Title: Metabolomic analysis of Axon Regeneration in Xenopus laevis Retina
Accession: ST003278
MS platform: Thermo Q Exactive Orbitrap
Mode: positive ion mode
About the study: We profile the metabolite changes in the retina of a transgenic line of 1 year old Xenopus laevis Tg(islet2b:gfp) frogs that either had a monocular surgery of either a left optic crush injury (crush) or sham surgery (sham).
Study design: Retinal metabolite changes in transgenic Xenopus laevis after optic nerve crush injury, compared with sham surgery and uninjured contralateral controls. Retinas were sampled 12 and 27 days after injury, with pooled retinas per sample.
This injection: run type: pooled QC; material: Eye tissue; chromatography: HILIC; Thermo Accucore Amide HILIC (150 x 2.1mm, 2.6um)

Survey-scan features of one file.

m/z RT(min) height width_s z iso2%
520.332 2.63 5.0e5 7 1 -
374.341 2.63 4.9e5 7 - -
453.209 2.63 4.8e5 4 - -
277.104 2.63 4.4e5 4 - -
369.428 2.63 4.3e5 7 - -
296.294 2.63 4.3e5 4 - -
115.123 2.63 4.2e5 9 - -
664.462 2.63 4.2e5 8 - -
342.101 2.63 4.1e5 4 - -
330.315 2.63 4.1e5 4 - -
610.371 2.63 4.0e5 7 - -
270.279 2.63 4.0e5 4 - -
139.123 2.63 3.8e5 7 - -
366.292 2.63 3.6e5 7 - -
354.148 2.63 3.5e5 4 - -
654.397 2.63 3.5e5 7 - -
497.235 2.63 3.1e5 4 - -
376.357 2.63 3.0e5 8 1 -
537.339 2.63 2.9e5 6 - -
121.016 2.63 2.8e5 4 - -
433.283 2.63 2.8e5 7 - -
215.125 2.63 2.8e5 6 - -
493.313 2.63 2.7e5 4 - -
119.118 2.63 2.7e5 4 - -
242.284 2.63 2.6e5 7 - -
587.274 2.63 2.5e5 13 - -
302.284 2.63 2.4e5 4 - -
481.261 2.63 2.4e5 4 - -
708.488 2.63 2.4e5 7 - -
460.311 2.63 2.4e5 8 - -
597.339 2.63 2.4e5 6 - -
631.300 2.63 2.3e5 5 - -
558.182 2.63 2.3e5 9 - -
511.085 2.63 2.3e5 7 - -
393.285 2.63 2.2e5 7 - -
333.188 2.63 2.2e5 7 - -
449.287 2.63 2.1e5 5 - -
342.336 2.63 2.0e5 4 - -
233.078 2.63 2.0e5 5 - -
483.248 2.63 2.0e5 6 - -
608.384 2.63 1.9e5 7 - -
621.439 2.63 1.9e5 8 - -
272.294 2.63 1.9e5 5 - -
172.169 2.63 1.9e5 4 - -
186.185 2.63 1.9e5 5 - -
101.108 2.63 1.9e5 7 - -
155.118 2.63 1.8e5 7 - -
167.154 2.63 1.7e5 7 - -
602.236 2.63 1.7e5 9 - -
533.387 2.63 1.7e5 10 - -
414.336 2.63 1.7e5 8 - -
341.396 2.63 1.6e5 13 - -
434.266 2.63 1.6e5 12 - -
477.309 2.63 1.6e5 8 - -
257.178 2.63 1.5e5 7 - -
567.348 2.63 1.5e5 4 - -
571.300 2.63 1.5e5 4 - -
220.206 2.63 1.5e5 8 - -
254.284 2.63 1.5e5 13 - -
509.287 2.63 1.4e5 17 - -
372.243 2.63 1.4e5 7 - -
632.494 2.63 1.2e5 7 - -
360.289 2.63 1.2e5 10 - -
355.412 2.63 1.0e5 7 - -
440.409 2.63 1.0e5 6 - -
460.275 2.63 1.0e5 7 - -
445.334 2.63 1.0e5 13 - -
740.462 2.63 8.9e4 23 - -
577.413 2.65 2.6e5 8 - -
159.113 2.65 1.4e5 7 - -
111.055 2.65 1.2e5 9 - -
327.133 2.65 1.2e5 13 - -
656.393 2.65 1.1e5 13 - -
223.173 2.65 9.7e4 10 - -
87.708 2.65 8.5e4 10 - -
87.710 2.66 8.5e4 7 - -
298.346 2.68 9.1e5 7 1 -
340.393 2.68 7.4e5 7 - -
460.268 2.68 7.2e5 7 1 -
864.552 2.68 6.8e5 13 1 -
599.389 2.68 5.4e5 7 1 -
285.289 2.68 4.1e5 7 - -
300.289 2.68 3.9e5 7 - -
316.320 2.68 3.7e5 6 - -
374.262 2.68 3.0e5 8 - -
330.199 2.68 2.7e5 8 - -
594.297 2.68 2.6e5 7 - -
360.237 2.68 2.2e5 7 - -
576.432 2.68 2.2e5 10 - -
432.237 2.68 2.1e5 8 1 -
217.077 2.68 2.0e5 7 - -
313.365 2.68 1.9e5 14 - -
92.946 2.68 1.7e5 5 - -
271.318 2.68 1.1e5 13 - -
310.222 2.70 3.0e5 8 - -
368.352 2.70 2.0e5 19 - -
303.120 2.70 1.8e5 7 - -
562.416 2.70 1.7e5 12 - -
362.305 2.70 1.6e5 21 - -
200.237 2.70 1.4e5 16 - -
554.904 2.70 1.3e5 20 - -
309.226 2.70 1.2e5 8 - -
167.093 2.70 1.1e5 19 - -
258.306 2.70 1.1e5 17 - -
93.057 2.70 9.9e4 8 - -
300.317 2.70 9.9e4 8 - -
496.093 2.70 9.4e4 8 - -
814.536 2.75 9.6e4 9 - -
159.027 2.77 4.3e5 6 - -
183.107 2.77 3.5e5 5 - -
866.568 2.77 3.3e5 10 1 -
774.542 2.77 3.0e5 5 1 -
175.001 2.77 2.2e5 5 - -
179.075 2.77 1.9e5 5 - -
810.505 2.77 1.4e5 10 1 -
813.524 2.77 1.0e5 9 - -
93.170 2.77 8.5e4 6 - -
93.057 2.77 8.4e4 6 - -
282.191 2.79 1.4e6 6 1 -
416.285 2.79 2.9e5 6 - -
388.241 2.79 2.6e5 6 - -
218.190 2.79 1.4e5 5 - -
564.889 2.79 1.3e5 14 - -
282.315 2.80 1.4e6 5 - -
305.156 2.80 1.1e6 3 - -
261.130 2.80 1.0e6 3 - -
217.104 2.80 9.5e5 5 - -
348.325 2.80 9.5e5 6 - -
299.313 2.80 9.2e5 6 - -
273.167 2.80 9.1e5 5 - -
79.990 2.80 8.8e5 5 - -
353.145 2.80 8.8e5 6 - -
349.183 2.80 7.3e5 4 - -
277.114 2.80 7.0e5 5 - -
105.111 2.80 6.0e5 5 - -
132.102 2.80 5.7e5 5 - -
393.209 2.80 5.7e5 4 - -
88.113 2.80 5.6e5 5 - -
318.278 2.80 5.3e5 6 - -
365.157 2.80 4.6e5 5 - -
296.294 2.80 4.4e5 4 - -
312.289 2.80 4.1e5 5 - -
279.084 2.80 4.0e5 5 - -
303.120 2.80 3.9e5 5 - -
270.279 2.80 3.8e5 5 - -
320.294 2.80 3.8e5 6 - -
330.315 2.80 3.4e5 5 - -
242.284 2.80 2.6e5 6 - -
371.092 2.80 2.3e5 6 - -
91.055 2.80 2.1e5 4 - -
272.294 2.80 2.1e5 6 - -
158.154 2.80 2.1e5 6 - -
302.284 2.80 1.8e5 8 - -
122.081 2.86 1.1e5 122 - -
137.043 2.87 1.1e5 16 - -
72.081 2.93 2.6e5 49 - -
91.114 2.94 1.1e5 98 - -
388.253 2.96 1.4e6 19 1 -
263.088 2.96 1.3e6 4 1 -
256.175 2.96 1.2e6 20 - -
346.310 2.96 1.2e6 15 1 -
282.315 2.96 1.1e6 4 1 -
286.310 2.96 1.1e6 16 1 -
228.268 2.96 1.0e6 24 - -
792.553 2.96 9.7e5 21 1 9
288.289 2.96 9.1e5 20 1 -
314.305 2.96 9.1e5 36 1 -
348.325 2.96 8.9e5 15 1 -
432.279 2.96 8.8e5 20 1 -
790.537 2.96 8.7e5 20 1 -
764.521 2.96 8.7e5 20 1 -
233.201 2.96 8.3e5 16 - -
273.167 2.96 7.5e5 4 - -
353.145 2.96 7.4e5 4 1 -
476.306 2.96 6.7e5 16 1 -
318.279 2.96 6.2e5 5 - -
305.156 2.96 6.1e5 4 - -
79.990 2.96 5.8e5 4 - -
388.241 2.96 5.8e5 4 1 -
217.104 2.96 5.7e5 4 - -
261.130 2.96 5.7e5 4 - -
88.113 2.96 5.6e5 4 - -
312.289 2.96 5.6e5 4 - -
326.377 2.96 5.5e5 16 - -
277.114 2.96 5.3e5 4 - -
132.102 2.96 5.1e5 4 - -
532.383 2.96 5.0e5 17 - -
270.315 2.96 4.6e5 15 - -
372.258 2.96 4.3e5 16 - -
127.123 2.96 4.3e5 22 - -
620.436 2.96 4.1e5 21 1 -
366.291 2.96 4.1e5 16 - -
349.183 2.96 4.1e5 4 - -
520.332 2.96 4.0e5 20 - -
316.320 2.96 4.0e5 42 1 -
270.279 2.96 3.9e5 5 - -
296.294 2.96 3.9e5 4 - -
374.341 2.96 3.5e5 4 1 -
159.027 2.96 3.5e5 13 - -
285.327 2.96 3.5e5 10 - -
